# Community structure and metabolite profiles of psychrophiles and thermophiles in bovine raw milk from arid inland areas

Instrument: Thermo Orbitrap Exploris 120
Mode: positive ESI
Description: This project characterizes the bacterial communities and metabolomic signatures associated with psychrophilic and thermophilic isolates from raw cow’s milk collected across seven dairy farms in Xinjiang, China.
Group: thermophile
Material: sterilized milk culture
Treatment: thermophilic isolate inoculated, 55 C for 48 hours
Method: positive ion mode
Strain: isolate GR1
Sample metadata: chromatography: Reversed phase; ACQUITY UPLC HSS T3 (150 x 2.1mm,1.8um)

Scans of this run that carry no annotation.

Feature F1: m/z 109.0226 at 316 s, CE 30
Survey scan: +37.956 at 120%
87.004; 100
77.999; 40
42.034; 20
86.007; 10
77.001; 4
96.010; 3
68.994; 3
98.014; 2

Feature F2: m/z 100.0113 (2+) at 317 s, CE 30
59.061; 100
60.045; 12
83.086; 5
55.018; 4
55.054; 4
83.013; 3
72.045; 3
72.081; 2

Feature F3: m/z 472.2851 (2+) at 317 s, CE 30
361.194; 100
120.081; 25
242.149; 19
684.201; 15
646.762; 15
543.298; 14

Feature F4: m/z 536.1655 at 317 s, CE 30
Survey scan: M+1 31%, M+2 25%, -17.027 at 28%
299.062; 100
167.056; 32
149.046; 29
344.977; 23
281.053; 19
415.038; 16
73.047; 13
359.030; 11
449.281; 11
439.318; 10
60.083; 9

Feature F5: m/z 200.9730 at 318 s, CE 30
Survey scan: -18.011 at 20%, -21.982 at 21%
57.070; 100
71.086; 56
114.972; 46
51.916; 35

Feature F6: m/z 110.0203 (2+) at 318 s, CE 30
87.004; 100
98.512; 72
110.020; 58
89.507; 53
77.999; 40
113.964; 27
99.512; 16
131.975; 13
88.004; 13
154.991; 10
99.013; 6
87.506; 6
90.008; 4
86.007; 4

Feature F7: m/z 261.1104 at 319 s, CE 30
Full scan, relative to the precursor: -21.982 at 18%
240.556; 100
97.228; 81
54.267; 72
211.519; 72
66.652; 66
80.050; 62
77.515; 60

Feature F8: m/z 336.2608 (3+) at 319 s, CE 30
202.108; 100
123.117; 74
340.323; 71
283.264; 57
312.255; 50
302.196; 35
143.095; 32
140.144; 24
341.325; 23
540.430; 23
609.693; 21
580.096; 19
260.309; 18
354.443; 17

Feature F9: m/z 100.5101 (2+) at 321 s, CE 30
59.061; 100
79.018; 6
60.045; 5
65.637; 4
177.308; 3
127.705; 3
92.166; 3
46.623; 3
47.153; 3
53.527; 3
173.757; 3
51.106; 3

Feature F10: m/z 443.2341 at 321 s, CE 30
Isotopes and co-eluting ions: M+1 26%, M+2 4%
443.234; 100
443.071; 1
443.361; 1
443.395; 1

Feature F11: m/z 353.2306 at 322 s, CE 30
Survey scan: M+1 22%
353.230; 100
103.076; 13
215.896; 8
267.703; 7
252.300; 6

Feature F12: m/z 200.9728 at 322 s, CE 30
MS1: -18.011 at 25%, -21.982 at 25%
57.070; 100
61.011; 50
154.043; 41
79.021; 37

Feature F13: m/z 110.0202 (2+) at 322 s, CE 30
87.004; 100
98.512; 56
89.507; 42
77.999; 42
110.020; 30
113.964; 25
88.004; 17
99.512; 16
131.975; 12
154.991; 6
87.506; 5
99.014; 4
86.007; 4
97.010; 4

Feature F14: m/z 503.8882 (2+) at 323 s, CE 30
340.322; 100
585.375; 30
202.108; 28
341.326; 25
123.117; 24
283.264; 18
385.275; 11
823.601; 9
607.286; 9
299.062; 9
604.524; 8
452.917; 8
396.856; 8
284.186; 8

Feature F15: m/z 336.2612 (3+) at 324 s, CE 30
123.117; 100
340.322; 99
202.108; 67
283.264; 60
193.139; 45
302.197; 39
341.324; 21
312.253; 20
345.239; 19
540.429; 16
324.218; 14
193.641; 10
284.269; 10
124.121; 9

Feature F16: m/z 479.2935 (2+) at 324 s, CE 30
120.081; 100
390.464; 77
126.662; 68
148.762; 60
132.545; 59
133.469; 54

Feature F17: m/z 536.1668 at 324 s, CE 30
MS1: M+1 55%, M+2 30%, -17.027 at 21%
299.062; 100
281.051; 33
149.046; 32
344.977; 24
167.056; 21
73.047; 18
300.063; 14
415.039; 14
359.030; 11
367.995; 8
254.948; 5
159.073; 5

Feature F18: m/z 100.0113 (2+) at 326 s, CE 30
59.061; 100
60.045; 13
200.429; 6
66.841; 5
129.892; 5
152.597; 5
138.302; 5
80.059; 5
119.583; 4
129.298; 4
128.876; 4

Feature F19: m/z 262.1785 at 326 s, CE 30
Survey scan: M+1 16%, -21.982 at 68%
262.180; 100
84.550; 23
159.865; 22
131.455; 21

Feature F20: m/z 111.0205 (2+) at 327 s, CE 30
87.004; 100
88.503; 89
100.011; 61
88.004; 54
99.512; 54
98.512; 49
77.999; 44
89.507; 38
113.964; 30
111.020; 27
91.006; 26
79.498; 26
100.510; 14
89.002; 14

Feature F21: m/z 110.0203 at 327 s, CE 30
87.004; 100
77.999; 44
42.034; 26
110.020; 25
88.004; 20
97.010; 4
99.014; 4
86.007; 3
96.010; 3
68.993; 3
90.009; 2
100.011; 2
78.999; 2

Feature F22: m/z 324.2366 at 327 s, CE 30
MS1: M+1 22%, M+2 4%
135.081; 100
136.084; 56
137.087; 5

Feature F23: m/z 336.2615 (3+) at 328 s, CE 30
340.322; 100
123.117; 96
202.108; 69
283.264; 53
302.198; 48
193.139; 27
312.255; 23
341.324; 20
324.218; 13
540.428; 12
345.240; 10
312.757; 10
284.269; 10
193.641; 9

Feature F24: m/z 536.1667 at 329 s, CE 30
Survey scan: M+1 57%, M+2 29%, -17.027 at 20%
299.062; 100
149.045; 28
344.977; 24
167.056; 22
281.053; 20
182.082; 14
73.047; 13
91.058; 12
359.027; 12
300.064; 11
415.037; 10
239.096; 10
208.062; 9
223.062; 6

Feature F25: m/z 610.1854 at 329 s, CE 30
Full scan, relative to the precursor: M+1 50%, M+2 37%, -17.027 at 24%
355.073; 100
285.009; 97
73.047; 53
299.061; 41
91.057; 31
239.097; 29
221.085; 25
418.999; 23
281.051; 23
344.976; 22
121.085; 19
208.942; 16
284.976; 16

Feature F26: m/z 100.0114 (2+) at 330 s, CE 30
59.061; 100
60.045; 6
55.054; 5
63.113; 5
52.575; 5
147.861; 4
80.224; 4
162.476; 4
47.465; 4
194.513; 4
51.102; 4

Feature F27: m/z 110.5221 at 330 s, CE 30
87.004; 100
77.999; 42
88.004; 32
42.034; 31
100.011; 27
91.006; 10
97.010; 8
99.013; 5
96.010; 4
90.009; 3
78.999; 3
68.994; 3

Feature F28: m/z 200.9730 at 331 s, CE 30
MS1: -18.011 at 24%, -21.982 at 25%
129.466; 100
49.500; 93
57.070; 93
107.497; 89
66.625; 87
112.129; 86
48.373; 85

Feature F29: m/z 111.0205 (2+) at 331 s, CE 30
88.503; 100
87.004; 90
100.011; 70
99.512; 58
88.004; 53
98.512; 45
77.999; 40
89.507; 38
91.006; 32
79.498; 32
111.021; 28
113.964; 28
100.510; 15
90.507; 14

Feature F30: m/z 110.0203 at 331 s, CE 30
87.004; 100
77.999; 38
42.034; 25
110.020; 24
88.004; 20
97.010; 5
96.010; 4
100.011; 4
86.007; 4
99.014; 3
68.993; 3
90.009; 2
98.014; 2
78.999; 2

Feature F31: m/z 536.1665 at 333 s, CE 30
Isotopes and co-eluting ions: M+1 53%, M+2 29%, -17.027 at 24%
299.062; 100
167.056; 30
149.045; 29
344.977; 28
281.051; 25
300.062; 21
415.037; 19
73.047; 18
359.029; 11
225.043; 11
91.058; 10
239.097; 9
221.085; 9
114.074; 8

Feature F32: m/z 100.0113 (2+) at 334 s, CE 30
59.061; 100
60.045; 10
83.086; 4
55.054; 3
55.018; 3
83.013; 3

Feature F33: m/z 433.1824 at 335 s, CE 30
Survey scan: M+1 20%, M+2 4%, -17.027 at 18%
250.072; 100
310.093; 81
266.065; 75
282.098; 63
222.040; 50
280.081; 48
278.066; 47
109.102; 44
338.086; 43
296.116; 43
95.002; 42
149.908; 35

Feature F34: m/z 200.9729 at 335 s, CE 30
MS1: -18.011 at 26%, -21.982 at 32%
57.070; 100
102.092; 85
137.988; 80
154.042; 76
145.102; 50
114.972; 48
159.117; 43
81.070; 42
88.076; 40
62.060; 34
58.065; 33
101.026; 33
95.086; 32
71.086; 31

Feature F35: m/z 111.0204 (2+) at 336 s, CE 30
88.503; 100
87.004; 67
100.011; 64
99.512; 53
88.004; 50
79.498; 39
98.512; 38
91.006; 35
77.999; 33
89.507; 32
111.020; 26
113.964; 24
100.510; 14
90.507; 13

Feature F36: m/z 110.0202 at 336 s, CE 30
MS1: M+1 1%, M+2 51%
87.004; 100
77.999; 43
42.034; 28
88.004; 26
110.020; 26
97.010; 5
100.011; 4
96.009; 4
86.007; 4
68.994; 3
90.009; 3
99.013; 3
78.999; 2
91.006; 2

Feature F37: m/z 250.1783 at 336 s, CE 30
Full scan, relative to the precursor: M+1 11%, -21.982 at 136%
250.180; 100
86.892; 16
103.046; 15

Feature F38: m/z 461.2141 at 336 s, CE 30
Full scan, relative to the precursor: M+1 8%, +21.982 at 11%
110.689; 100
129.327; 89
131.927; 86

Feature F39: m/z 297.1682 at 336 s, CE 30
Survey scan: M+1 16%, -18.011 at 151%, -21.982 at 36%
297.168; 100
57.070; 8
77.029; 8
114.916; 8

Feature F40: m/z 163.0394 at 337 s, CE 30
163.039; 100
1472.875; 6
491.423; 6
164.108; 6
544.645; 6
283.324; 6
423.226; 5
394.472; 5

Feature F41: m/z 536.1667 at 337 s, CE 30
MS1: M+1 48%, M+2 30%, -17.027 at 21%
299.063; 100
167.056; 29
344.977; 20
281.052; 20
149.045; 19
300.063; 18
415.038; 15
359.029; 15
114.074; 13
91.058; 12
190.072; 11
367.993; 11
322.078; 10
239.096; 10

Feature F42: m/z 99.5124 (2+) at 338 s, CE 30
59.061; 100
101.071; 19
60.044; 15
55.055; 5
72.045; 5
83.086; 3
119.695; 2
47.418; 2

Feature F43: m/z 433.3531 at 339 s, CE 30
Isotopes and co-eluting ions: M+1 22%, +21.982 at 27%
57.070; 100
95.087; 99
409.355; 84
388.033; 84
271.292; 84
154.965; 84
121.131; 84
257.167; 83
348.073; 82
412.371; 82
264.270; 81
61.085; 80
416.051; 78
314.220; 77

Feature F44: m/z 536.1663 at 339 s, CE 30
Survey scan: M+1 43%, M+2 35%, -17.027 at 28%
299.063; 100
300.062; 45
149.045; 37
167.056; 34
344.976; 28
73.047; 28
281.053; 22
301.060; 20
91.058; 20
345.978; 17
359.029; 16
416.039; 13
415.037; 12
282.053; 10

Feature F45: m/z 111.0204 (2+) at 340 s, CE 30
88.503; 100
100.011; 66
87.004; 57
99.512; 51
88.004; 47
91.006; 34
79.498; 34
98.512; 31
111.020; 26
77.999; 25
89.507; 25
113.964; 17
100.510; 12
89.002; 12

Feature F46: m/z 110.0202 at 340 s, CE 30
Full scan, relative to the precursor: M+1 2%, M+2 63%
87.004; 100
77.999; 43
88.004; 31
42.034; 29
110.020; 27
97.010; 6
100.011; 5
99.014; 4
90.008; 4
86.007; 4
96.010; 3
78.999; 3
68.993; 3
91.006; 3

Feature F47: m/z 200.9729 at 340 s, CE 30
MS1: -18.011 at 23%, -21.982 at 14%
130.159; 100
55.054; 66
66.971; 65
126.142; 63

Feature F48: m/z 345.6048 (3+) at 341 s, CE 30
368.354; 100
202.108; 93
123.117; 74
143.095; 54
193.140; 32
907.018; 31
340.975; 31
568.457; 29
247.748; 28
119.613; 24

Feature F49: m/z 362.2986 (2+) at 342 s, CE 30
102.092; 100
340.322; 78
123.117; 52
283.264; 44
302.197; 39
341.325; 18
540.427; 18
81.070; 13
441.333; 8
284.267; 7
303.201; 7
541.430; 6
84.081; 6
124.120; 5

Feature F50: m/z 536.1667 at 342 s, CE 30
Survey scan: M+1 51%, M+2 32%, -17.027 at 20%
299.063; 100
300.063; 45
149.045; 34
167.056; 31
281.052; 27
344.977; 26
73.047; 25
282.280; 19
301.060; 19
91.057; 14
282.052; 13
415.037; 11
416.038; 11
345.979; 10

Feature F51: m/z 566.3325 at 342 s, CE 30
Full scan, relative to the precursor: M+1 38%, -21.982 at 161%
566.332; 100
538.338; 5
62.927; 4
115.006; 1
144.176; 1
277.792; 1

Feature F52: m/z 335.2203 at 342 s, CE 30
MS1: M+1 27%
335.219; 100
283.075; 13
79.905; 12
104.926; 12
175.074; 11
216.965; 11

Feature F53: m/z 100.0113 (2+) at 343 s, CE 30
59.061; 100
60.045; 8
83.085; 3
72.045; 2
83.013; 2

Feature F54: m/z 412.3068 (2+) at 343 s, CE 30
202.108; 100
340.322; 69
123.117; 55
283.264; 52
312.255; 44
341.246; 21
109.065; 15
312.756; 15
108.538; 13
128.545; 12
121.731; 11

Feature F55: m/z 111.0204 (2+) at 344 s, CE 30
88.503; 100
100.011; 65
87.004; 48
99.512; 46
88.004; 43
91.006; 32
79.498; 30
98.512; 27
111.020; 24
89.507; 21
77.999; 21
113.964; 14
100.510; 13
90.507; 12

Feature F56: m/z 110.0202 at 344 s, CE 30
87.004; 100
77.999; 41
88.004; 37
42.034; 30
110.020; 27
97.010; 8
100.011; 6
96.009; 4
99.014; 4
86.007; 4
98.014; 3
78.999; 3
90.009; 3
91.006; 3

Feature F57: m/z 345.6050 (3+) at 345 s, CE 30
123.117; 100
368.354; 97
202.108; 71
311.295; 53
193.139; 42
302.198; 33
369.356; 29
326.270; 20
324.218; 17
568.459; 17
143.094; 15
164.609; 11
312.299; 11
193.642; 10

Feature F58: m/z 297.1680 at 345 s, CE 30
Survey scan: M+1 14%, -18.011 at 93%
297.168; 100
225.147; 14
184.101; 8
133.066; 7
150.162; 7
98.088; 6
86.060; 6

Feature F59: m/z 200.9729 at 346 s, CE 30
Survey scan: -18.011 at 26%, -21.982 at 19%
63.185; 100
93.606; 99
73.727; 95

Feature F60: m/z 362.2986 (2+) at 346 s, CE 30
102.092; 100
340.322; 78
123.117; 51
283.264; 48
302.197; 41
341.325; 18
540.426; 17
81.070; 16
284.269; 8
541.431; 7
441.331; 7
84.081; 6
128.108; 6
303.202; 5

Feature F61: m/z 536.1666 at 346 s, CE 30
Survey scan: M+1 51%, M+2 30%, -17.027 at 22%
299.062; 100
301.059; 82
300.064; 69
282.280; 56
149.045; 49
167.056; 35
73.047; 30
281.053; 27
346.975; 27
344.976; 25
91.058; 21
345.978; 21
282.054; 21
283.051; 20

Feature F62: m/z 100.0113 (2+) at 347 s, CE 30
59.061; 100
60.044; 10
72.045; 2

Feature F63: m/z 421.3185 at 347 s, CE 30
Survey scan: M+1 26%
376.260; 100
377.264; 17

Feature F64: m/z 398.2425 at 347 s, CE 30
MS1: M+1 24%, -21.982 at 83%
398.242; 100
184.074; 2
264.270; 2

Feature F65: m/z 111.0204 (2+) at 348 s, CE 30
88.503; 100
100.011; 69
99.513; 50
87.004; 45
88.004; 42
91.006; 34
79.498; 31
111.021; 27
98.512; 27
89.507; 21
77.999; 20
113.964; 13
100.510; 12
90.507; 11

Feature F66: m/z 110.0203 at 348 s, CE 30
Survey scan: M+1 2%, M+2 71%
87.004; 100
77.999; 42
88.004; 35
42.034; 32
110.020; 29
97.010; 9
100.011; 7
99.014; 4
98.014; 4
96.010; 4
90.008; 4
86.007; 4
78.999; 3
68.993; 3

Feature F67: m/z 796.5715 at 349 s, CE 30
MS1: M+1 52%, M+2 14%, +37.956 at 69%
184.075; 100
376.260; 96
607.249; 37
606.971; 37
397.328; 37
459.710; 36
523.640; 35

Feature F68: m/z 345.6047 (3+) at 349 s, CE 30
368.354; 100
123.117; 94
202.108; 67
311.296; 59
302.197; 48
193.139; 46
326.270; 26
369.358; 24
312.300; 13
568.462; 12
140.144; 12
341.246; 11
326.774; 11
193.641; 11

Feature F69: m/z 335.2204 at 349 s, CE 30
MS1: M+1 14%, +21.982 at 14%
335.220; 100
175.516; 11
54.540; 11
103.651; 11
254.108; 11
60.308; 10

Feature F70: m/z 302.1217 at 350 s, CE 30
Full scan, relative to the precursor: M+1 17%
91.054; 100

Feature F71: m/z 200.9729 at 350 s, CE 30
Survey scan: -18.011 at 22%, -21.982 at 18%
173.097; 100
113.965; 74
57.924; 62
48.009; 53

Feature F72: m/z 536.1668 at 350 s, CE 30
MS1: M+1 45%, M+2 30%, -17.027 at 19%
299.063; 100
167.056; 28
344.977; 22
281.052; 21
149.045; 21
300.063; 17
415.038; 17
114.074; 13
359.029; 12
91.058; 12
190.072; 11
322.078; 10
239.096; 9
367.994; 9

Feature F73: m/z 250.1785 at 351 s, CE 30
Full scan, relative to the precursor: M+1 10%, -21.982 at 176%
250.180; 100
80.785; 67
71.070; 66
66.910; 62
194.386; 61
205.727; 58

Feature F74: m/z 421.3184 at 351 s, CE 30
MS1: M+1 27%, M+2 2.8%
376.260; 100
377.264; 16

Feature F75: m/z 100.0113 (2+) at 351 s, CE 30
59.061; 100
60.045; 11
109.336; 5
85.510; 4
145.177; 4
93.666; 4
46.851; 4

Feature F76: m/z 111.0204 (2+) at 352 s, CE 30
88.503; 100
100.011; 72
99.512; 51
88.004; 45
87.004; 42
91.006; 40
111.020; 33
79.498; 32
98.512; 25
89.507; 21
77.999; 17
100.510; 14
113.964; 11
89.002; 10

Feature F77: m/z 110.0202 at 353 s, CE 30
87.004; 100
77.999; 42
88.004; 41
110.020; 32
42.034; 30
97.010; 9
100.011; 8
99.014; 6
78.999; 4
98.014; 4
86.006; 4
91.006; 4
96.010; 4
89.009; 3

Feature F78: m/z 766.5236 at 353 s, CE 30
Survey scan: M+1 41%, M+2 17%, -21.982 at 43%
437.195; 100
438.200; 17
184.074; 4
96.023; 3
619.424; 3

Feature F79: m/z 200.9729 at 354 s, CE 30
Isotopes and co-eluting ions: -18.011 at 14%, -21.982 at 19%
190.264; 100
69.729; 85
135.173; 77
80.291; 68

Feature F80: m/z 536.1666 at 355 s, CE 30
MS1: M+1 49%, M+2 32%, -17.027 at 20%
299.063; 100
149.045; 30
167.056; 30
281.052; 28
344.977; 22
300.063; 18
415.036; 16
359.030; 16
73.047; 13
91.058; 10
239.096; 8
223.065; 7
225.044; 6
322.079; 5

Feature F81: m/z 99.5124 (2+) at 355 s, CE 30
59.061; 100
101.071; 19
60.045; 11
83.086; 4
55.055; 3
72.045; 3
83.013; 3
101.108; 3

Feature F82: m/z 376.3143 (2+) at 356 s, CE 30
368.353; 100
311.296; 76
202.108; 70
326.270; 59
123.117; 37
302.197; 28
369.356; 25
85.065; 21
611.500; 20
326.772; 18
81.070; 18
324.217; 16
140.144; 16
312.300; 15

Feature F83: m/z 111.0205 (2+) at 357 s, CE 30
88.503; 100
100.011; 77
99.512; 51
88.004; 42
87.004; 40
91.006; 37
111.021; 36
79.498; 33
98.512; 24
89.507; 23
77.999; 16
100.510; 14
90.507; 12
89.002; 11

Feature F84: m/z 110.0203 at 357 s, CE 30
110.020; 100
87.004; 37
42.034; 20
88.004; 16
77.999; 16
100.011; 6
98.014; 4
89.008; 4
91.006; 4
97.010; 4
90.008; 3
99.014; 3
68.993; 2
78.999; 2

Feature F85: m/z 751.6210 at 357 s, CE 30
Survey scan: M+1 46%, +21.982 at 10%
368.353; 100
184.170; 18
369.358; 14
302.198; 14
311.295; 10
202.108; 9
651.535; 9
123.117; 8
394.369; 6
102.092; 4
324.218; 4
611.505; 3
162.078; 3
84.081; 3

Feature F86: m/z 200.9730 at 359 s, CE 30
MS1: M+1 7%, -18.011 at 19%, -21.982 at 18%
145.102; 100
114.972; 96
86.919; 87
102.092; 85

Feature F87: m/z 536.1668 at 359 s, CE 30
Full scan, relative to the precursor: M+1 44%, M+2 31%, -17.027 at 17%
299.063; 100
167.056; 30
281.052; 20
149.045; 20
344.977; 19
300.063; 19
415.038; 17
114.074; 15
190.072; 14
359.030; 13
91.058; 12
367.993; 11
322.079; 11
239.096; 9

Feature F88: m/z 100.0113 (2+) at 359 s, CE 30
59.061; 100
60.045; 13
142.288; 4
132.089; 3

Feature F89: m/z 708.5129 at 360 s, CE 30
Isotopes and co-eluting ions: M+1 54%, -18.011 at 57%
495.267; 100
551.330; 64
439.204; 18
496.270; 15
607.396; 14
552.332; 13
608.391; 4
440.206; 3
551.439; 3
663.453; 2

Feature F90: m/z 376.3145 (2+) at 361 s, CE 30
102.092; 100
368.353; 84
123.117; 56
311.296; 47
302.198; 37
568.460; 21
369.356; 20
81.070; 12
312.298; 10
441.333; 8
84.081; 8
424.311; 7
303.201; 7
376.310; 6

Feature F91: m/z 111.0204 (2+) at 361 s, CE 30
88.503; 100
100.011; 79
99.512; 54
88.004; 46
87.004; 41
111.020; 37
91.006; 37
79.498; 30
98.512; 26
89.507; 20
100.510; 17
77.999; 13
90.507; 11
113.964; 11
